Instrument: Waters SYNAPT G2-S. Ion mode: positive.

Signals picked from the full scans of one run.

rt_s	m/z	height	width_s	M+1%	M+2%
52	180.052	4.9e3	4	-	-
52	218.048	4.7e3	5	-	-
52	124.040	4.2e3	5	-	-
52	326.124	4.2e3	8	23	-
52	138.092	3.8e3	5	-	-
52	170.045	3.6e3	7	-	-
52	198.088	1.8e3	6	-	-
52	253.119	1.7e3	6	-	-
52	243.145	1.6e3	5	-	-
52	180.113	1.3e3	3	-	-
52	267.144	1.3e3	4	-	-
52	149.060	9.6e2	11	-	-
52	164.071	7.9e2	24	-	-
52	135.044	7.8e2	6	-	-
52	198.113	7.1e2	8	-	-
52	239.150	7.0e2	7	-	-
52	107.050	6.0e2	7	-	-
52	172.043	6.0e2	6	-	-
52	374.149	5.9e2	8	-	-
52	192.067	4.4e2	13	-	-
52	202.072	4.1e2	12	-	-
53	147.044	9.2e3	4	-	-
53	156.066	7.5e3	4	-	-
53	526.127	6.6e3	3	-	-
53	164.057	4.8e3	6	-	-
53	284.025	4.1e3	6	-	-
53	223.108	3.6e3	4	-	-
53	370.054	2.8e3	4	19	-
53	354.080	2.5e3	4	-	-
53	225.086	2.5e3	10	-	-
53	220.083	2.2e3	5	-	-
53	100.076	1.9e3	7	-	-
53	332.096	1.7e3	4	-	-
53	306.155	1.6e3	5	-	-
53	143.082	1.6e3	4	-	-
53	472.145	1.6e3	5	-	-
53	347.156	1.5e3	15	-	-
53	178.050	1.3e3	5	-	-
53	260.076	8.8e2	8	-	-
53	194.067	8.5e2	5	-	-
53	275.125	7.7e2	8	-	-
53	244.094	5.4e2	12	-	-
53	358.110	3.4e2	5	-	-
54	231.084	8.8e3	5	-	-
54	215.103	8.8e3	4	-	-
54	289.140	8.1e3	4	-	-
54	261.145	4.4e3	7	11	-
54	214.119	3.4e3	5	-	-
54	182.093	3.1e3	7	-	-
54	212.103	2.6e3	5	-	-
54	156.981	2.4e3	4	-	-
54	197.092	2.1e3	4	-	-
54	226.107	2.0e3	4	-	-
54	101.060	1.5e3	3	-	-
54	201.124	1.3e3	5	-	-
54	300.108	1.2e3	8	-	-
54	605.167	6.7e2	5	-	-
54	252.054	4.5e2	8	-	-
55	160.076	8.2e3	5	-	-
55	177.102	8.1e3	4	-	-
55	315.166	5.5e3	3	-	-
55	119.017	3.8e3	4	-	-
55	191.038	3.6e3	4	-	-
55	343.162	3.2e3	4	-	-
55	398.068	3.0e3	5	-	-
55	223.021	2.7e3	4	-	-
55	329.145	2.6e3	5	-	-
55	134.081	2.6e3	6	-	-
55	198.074	2.3e3	6	-	-
55	124.076	2.3e3	5	-	-
55	143.034	2.1e3	4	-	-
55	195.026	1.8e3	4	-	-
55	125.023	1.1e3	5	-	-
55	317.170	8.9e2	8	-	-
55	232.063	6.5e2	5	-	-
55	319.097	5.7e2	14	-	-
55	206.049	4.5e2	10	-	-
56	256.092	7.1e3	5	16	-
56	229.118	5.4e3	7	-	-
56	269.111	5.4e3	3	-	-
56	187.108	4.2e3	3	-	-
56	183.113	3.4e3	4	-	-
56	169.097	3.1e3	4	-	-
56	208.063	3.0e3	6	-	-
56	285.085	2.8e3	7	-	-
56	242.066	2.4e3	4	-	-
56	180.102	2.4e3	5	-	-
56	227.139	2.2e3	7	-	-
56	270.109	1.6e3	15	-	-
56	621.142	1.5e3	5	-	-
56	162.078	1.1e3	6	-	-
56	310.100	9.1e2	4	-	-
56	355.065	6.5e2	6	-	-
57	163.062	5.2e3	3	-	-
57	421.084	4.4e3	6	-	-
57	286.140	4.3e3	6	-	-
57	259.075	3.5e3	4	-	-
57	221.092	3.3e3	3	-	-
57	158.081	2.9e3	7	-	-
57	228.086	2.7e3	5	-	-
57	327.067	1.2e3	7	-	-
57	180.066	1.2e3	16	-	-
57	198.124	1.1e3	5	-	-
57	176.073	6.3e2	7	-	-
57	369.042	6.0e2	9	-	-
57	330.118	5.4e2	5	-	-
58	370.172	3.3e3	5	-	-
58	226.119	3.2e3	6	-	-
58	283.129	2.1e3	5	-	-
58	242.158	1.9e3	13	-	-
58	178.951	1.8e3	6	-	-
58	224.055	1.1e3	5	-	-
58	207.113	1.1e3	8	-	-
58	136.040	9.8e2	3	-	-
58	381.080	9.4e2	9	-	-
58	616.763	6.9e2	4	-	-
58	349.052	3.5e2	8	-	-
59	283.140	8.9e3	5	-	-
59	291.105	8.6e3	3	-	-
59	307.079	5.8e3	3	-	-
59	198.076	4.2e3	3	-	-
59	258.109	4.0e3	5	-	-
59	189.076	3.7e3	6	-	-
59	261.054	2.2e3	6	-	-
59	140.071	1.6e3	5	-	-
59	515.209	1.5e3	5	-	-
59	196.097	1.2e3	8	-	-
59	280.091	1.0e3	5	-	-
59	241.130	7.9e2	4	-	-
59	266.068	7.6e2	5	-	-
59	244.118	3.8e2	4	-	-
60	185.092	5.2e3	4	-	-
60	215.139	4.8e3	4	-	-
60	149.071	2.6e3	4	-	-
60	167.082	2.5e3	4	-	-
60	194.081	2.5e3	3	-	-
60	311.124	2.0e3	5	-	-
60	270.096	1.8e3	3	-	-
60	145.050	1.7e3	4	-	-
60	211.108	1.7e3	4	-	-
60	274.092	1.2e3	7	-	-
60	389.167	9.6e2	6	-	-
60	298.054	8.8e2	8	-	-
60	200.932	7.5e2	6	-	-
60	188.104	6.6e2	7	-	-
61	343.064	2.7e3	6	-	-
61	359.039	2.7e3	3	-	-
61	244.155	2.6e3	3	-	-
61	104.071	2.3e3	4	-	-
61	206.102	1.4e3	6	-	-
61	348.052	1.2e3	6	-	-
61	332.078	1.2e3	4	-	-
61	282.133	1.2e3	4	-	-
61	313.053	1.1e3	4	-	-
61	163.123	9.6e2	6	-	-
61	311.136	8.3e2	4	-	-
61	321.081	7.5e2	17	-	-
61	142.098	6.2e2	5	-	-
61	160.097	5.7e2	6	-	-
62	172.097	8.5e3	4	-	-
62	130.087	7.4e3	5	8	-
62	126.092	5.5e3	4	-	-
62	225.124	4.0e3	4	-	-
62	298.092	3.6e3	4	-	-
62	361.208	3.6e3	3	-	-
62	223.144	3.6e3	4	-	-
62	249.124	2.4e3	3	-	-
62	210.076	2.1e3	5	-	-
62	185.043	2.0e3	4	-	-
62	495.098	1.8e3	3	-	-
62	179.118	1.2e3	6	-	-
62	180.088	9.2e2	5	-	-
62	128.107	8.9e2	5	-	-
62	229.032	7.6e2	4	-	-
62	488.200	5.9e2	6	-	-
62	330.040	5.1e2	11	-	-
62	300.145	4.7e2	5	-	-
63	150.055	8.7e3	3	-	-
63	151.061	4.9e3	3	-	-
63	146.060	4.4e3	4	-	-
63	384.051	3.4e3	3	-	-
63	237.087	3.0e3	4	-	-
63	154.087	2.2e3	7	-	-
63	134.027	2.0e3	5	-	-
63	178.098	1.6e3	7	-	-
63	287.074	1.2e3	4	-	-
63	283.070	9.8e2	6	-	-
63	140.034	8.3e2	8	-	-
63	383.077	6.9e2	4	-	-
64	186.076	5.4e3	5	8	-
64	144.066	3.4e3	5	-	-
64	346.055	3.2e3	4	-	-
64	170.093	2.4e3	5	-	-
64	215.103	1.8e3	5	-	-
64	142.123	8.0e2	6	-	-
64	249.872	7.1e2	15	-	-
64	202.107	6.2e2	8	-	-
64	208.059	5.5e2	10	-	-
64	260.113	4.2e2	6	-	-
64	414.198	3.5e2	5	-	-
65	108.045	4.1e3	6	-	-
65	616.257	3.2e3	6	-	-
65	246.096	9.0e2	5	-	-
65	150.103	8.7e2	9	-	-
67	168.065	5.1e3	6	-	-
67	158.081	4.6e3	5	-	-
67	302.183	3.5e3	4	-	-
67	110.060	3.4e3	6	-	-
67	132.102	3.3e3	7	-	-
67	422.195	3.1e3	4	-	-
67	282.907	2.4e3	6	-	-
67	122.024	1.4e3	5	-	-
67	514.083	1.1e3	9	51	-
67	259.130	9.2e2	9	-	-
67	135.056	7.3e2	6	-	-
67	214.119	7.0e2	5	-	-
67	492.253	6.4e2	6	-	-
67	508.734	6.4e2	6	-	-
67	349.073	5.1e2	6	-	-
67	258.095	4.9e2	10	-	-
68	195.077	5.0e3	6	-	-
68	343.161	3.0e3	5	-	-
68	244.129	2.4e3	5	-	-
68	125.071	1.5e3	7	-	-
68	250.074	8.8e2	7	-	-
68	146.082	7.5e2	9	-	-
68	207.076	7.3e2	6	-	-
68	221.129	7.1e2	8	-	-
68	143.034	6.6e2	9	-	-
68	167.118	3.6e2	9	-	-
69	233.113	7.7e3	4	-	-
69	145.050	5.9e3	3	-	-
69	187.108	4.5e3	4	-	-
69	114.067	4.2e3	4	-	-
69	100.076	2.7e3	11	-	-
69	198.124	1.9e3	5	-	-
69	167.032	1.9e3	3	-	-
69	210.076	1.8e3	4	-	-
69	127.124	1.7e3	3	-	-
69	208.100	1.7e3	3	-	-
69	251.102	1.4e3	4	-	-
69	261.098	1.4e3	6	-	-
69	283.139	1.4e3	7	-	-
69	143.082	1.3e3	4	-	-
69	330.087	1.3e3	3	-	-
69	255.097	1.1e3	6	-	-
69	199.021	5.8e2	9	-	-
69	263.105	4.4e2	6	-	-
69	229.130	3.8e2	6	-	-
69	180.114	3.5e2	7	-	-
70	301.085	2.8e3	3	-	-
70	261.144	1.1e3	4	-	-
70	224.128	6.0e2	3	-	-
70	243.133	4.4e2	6	-	-
71	215.139	8.7e3	4	-	-
71	157.098	6.6e3	4	-	-
71	199.108	5.7e3	4	-	-
71	148.040	5.6e3	4	-	-
71	175.108	5.6e3	4	-	-
71	200.103	4.3e3	4	-	-
71	258.134	4.2e3	6	14	-
71	255.074	3.8e3	3	-	-
71	230.139	2.6e3	7	21	-
71	294.155	2.3e3	12	-	-
71	453.079	2.2e3	5	-	-
71	242.114	2.0e3	5	-	-
71	302.066	1.8e3	4	-	-
71	212.053	1.5e3	7	-	-
71	229.065	1.4e3	9	-	-
71	204.123	1.4e3	6	-	-
71	221.082	1.3e3	5	-	-
71	171.114	1.3e3	4	-	-
71	437.104	1.2e3	4	-	-
71	237.087	1.2e3	5	-	-
71	318.041	1.0e3	5	-	-
71	179.082	1.0e3	4	-	-
71	176.073	1.0e3	5	-	-
71	438.109	8.1e2	7	-	-
71	139.087	6.4e2	6	-	-
71	316.137	5.7e2	10	-	-
72	160.097	8.6e3	4	-	-
72	209.129	6.9e3	4	-	-
72	198.076	6.0e3	4	-	-
72	382.150	4.6e3	6	14	-
72	182.080	4.5e3	4	-	-
72	228.087	2.2e3	4	-	-
72	146.060	1.9e3	3	-	-
72	260.197	1.3e3	3	-	-
72	483.121	1.2e3	5	-	-
72	124.076	1.1e3	5	-	-
72	327.101	8.8e2	8	-	-
72	198.088	8.4e2	4	-	-
72	501.229	7.1e2	5	-	-
72	283.091	7.0e2	8	-	-
72	284.124	6.2e2	5	-	-
72	155.118	5.0e2	7	-	-
73	152.035	9.1e3	4	5	-
73	265.085	6.6e3	3	-	-
73	222.079	3.6e3	5	-	-
73	205.053	3.5e3	5	-	-
73	147.046	2.6e3	4	-	-
73	170.045	2.3e3	4	-	-
73	169.061	2.2e3	6	-	-
73	137.060	2.0e3	4	-	-
73	156.113	1.8e3	4	-	-
73	240.086	1.7e3	7	-	-
73	171.077	1.5e3	4	-	-
73	449.229	1.2e3	4	-	-
73	114.055	1.0e3	13	-	-
73	329.146	5.8e2	8	-	-
73	288.102	4.7e2	6	-	-
73	345.176	3.6e2	6	-	-
74	230.114	4.6e3	4	-	-
74	343.161	2.8e3	4	-	-
74	218.103	2.6e3	5	-	-
74	243.080	2.5e3	5	-	-
74	348.129	2.2e3	5	-	-
74	219.080	1.6e3	4	-	-
74	214.108	1.6e3	5	-	-
74	235.108	1.5e3	6	-	-
74	279.093	8.5e2	20	-	-
74	304.104	8.5e2	8	-	-
74	255.102	6.8e2	9	-	-
74	129.055	6.0e2	5	-	-
75	128.071	8.3e3	4	-	-
75	215.103	7.7e3	4	-	-
75	175.087	7.6e3	3	-	-
75	127.087	6.1e3	3	-	-
75	240.036	5.6e3	3	-	-
75	301.139	5.5e3	4	-	-
75	173.092	5.4e3	5	-	-
75	237.124	3.7e3	4	-	-
75	289.049	3.5e3	4	-	-
75	307.060	3.2e3	4	-	-
75	243.044	3.0e3	4	-	-
75	137.045	1.3e3	4	-	-
75	214.017	1.2e3	5	-	-
75	477.742	1.2e3	4	-	-
75	261.054	1.1e3	5	-	-
75	115.039	1.0e3	5	-	-
75	389.167	8.5e2	8	-	-
75	506.250	8.4e2	3	-	-
75	240.123	7.5e2	4	-	-
75	529.221	5.6e2	4	-	-
75	259.133	5.3e2	7	-	-
76	122.025	7.1e3	4	-	-
76	212.103	7.0e3	4	-	-
76	149.071	6.2e3	5	-	-
76	260.149	4.0e3	3	-	-
76	291.084	3.7e3	5	-	-
76	315.064	2.1e3	4	-	-
76	262.018	1.7e3	5	-	-
76	166.098	1.1e3	3	-	-
76	332.091	1.1e3	4	-	-
77	184.097	9.1e3	3	-	-
77	438.197	5.2e3	4	-	-
77	168.065	3.1e3	6	-	-
77	456.208	2.8e3	5	27	-
77	265.155	1.6e3	5	-	-
77	186.021	1.1e3	8	-	-
77	333.114	1.0e3	10	-	-
77	221.129	7.2e2	8	-	-
77	328.150	5.1e2	4	-	-
77	206.081	4.5e2	6	-	-
77	388.209	3.8e2	5	-	-
78	162.022	7.2e3	6	-	-
78	226.069	5.7e3	3	-	-
78	414.198	2.2e3	4	-	-
78	287.125	9.3e2	8	-	-
78	218.049	6.6e2	5	-	-
79	136.076	5.5e3	5	-	-
79	195.077	4.2e3	3	-	-
79	134.060	3.5e3	5	-	-
79	180.066	2.6e3	8	-	-
79	393.138	2.5e3	4	-	-
79	228.086	1.8e3	5	-	-
79	341.048	1.7e3	3	-	-
79	121.065	1.3e3	5	-	-
79	155.046	6.4e2	5	-	-
79	141.066	5.6e2	7	-	-
80	198.076	9.0e3	5	-	-
80	226.119	7.2e3	5	-	-
80	265.085	7.0e3	4	-	-
80	162.055	6.7e3	5	-	-
80	485.235	6.3e3	4	-	-
80	272.124	5.1e3	5	-	-
80	187.108	5.0e3	5	-	-
80	160.076	4.6e3	6	-	-
80	322.107	4.5e3	5	-	-
80	296.160	4.3e3	5	-	-
80	206.118	3.2e3	3	-	-
80	293.114	3.0e3	6	-	-
80	119.050	2.5e3	6	-	-
80	244.130	2.2e3	3	-	-
80	188.092	2.0e3	4	-	-
80	357.177	1.9e3	7	-	-
80	241.082	1.9e3	3	-	-
80	171.077	1.7e3	8	-	-
80	276.106	1.5e3	9	-	-
80	219.080	1.4e3	9	-	-
